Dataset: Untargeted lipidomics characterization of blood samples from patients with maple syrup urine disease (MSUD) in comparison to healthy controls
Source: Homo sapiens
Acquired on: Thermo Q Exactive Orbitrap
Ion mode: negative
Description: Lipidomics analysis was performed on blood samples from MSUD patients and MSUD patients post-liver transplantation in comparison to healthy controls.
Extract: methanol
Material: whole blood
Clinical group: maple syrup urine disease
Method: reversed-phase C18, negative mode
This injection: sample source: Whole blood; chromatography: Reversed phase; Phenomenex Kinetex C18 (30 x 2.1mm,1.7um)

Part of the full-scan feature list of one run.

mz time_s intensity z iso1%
448.3072 40 6.3e4 1 30
214.1890 40 7.6e3 - -
281.2407 40 1.0e4 - -
198.0959 40 1.0e4 - -
215.1285 40 9.1e3 - -
225.1356 40 7.0e3 - -
181.0611 41 1.0e4 - -
230.1395 41 8.5e4 - -
150.0743 41 1.3e4 - -
310.1775 41 1.3e4 - -
195.1384 41 1.2e4 - -
724.1846 42 2.9e4 - -
196.0973 42 9.6e3 - -
610.3367 43 1.9e4 - -
188.1285 43 1.0e4 - -
327.2543 43 9.0e3 - -
270.2158 43 8.9e3 - -
311.2958 43 8.2e3 - -
187.0091 43 3.6e4 - -
196.1085 43 3.3e4 - -
210.0880 43 1.6e4 - -
279.1463 43 1.3e4 - -
198.0878 43 1.2e4 - -
253.1558 43 1.2e4 - -
218.1296 43 1.1e4 - -
265.1309 43 1.1e4 - -
142.0399 43 9.9e3 - -
331.2646 43 9.6e3 - -
315.1821 43 9.1e3 - -
172.0970 44 2.3e4 - -
498.2900 44 1.8e4 - -
725.1878 44 1.5e4 - -
164.8945 44 1.3e4 - -
271.1665 44 1.3e4 - -
219.1136 44 1.1e4 - -
218.1042 44 1.1e4 - -
173.0712 44 9.8e3 - -
277.1306 44 9.3e3 - -
327.1928 44 8.6e3 - -
132.9221 44 7.6e3 - -
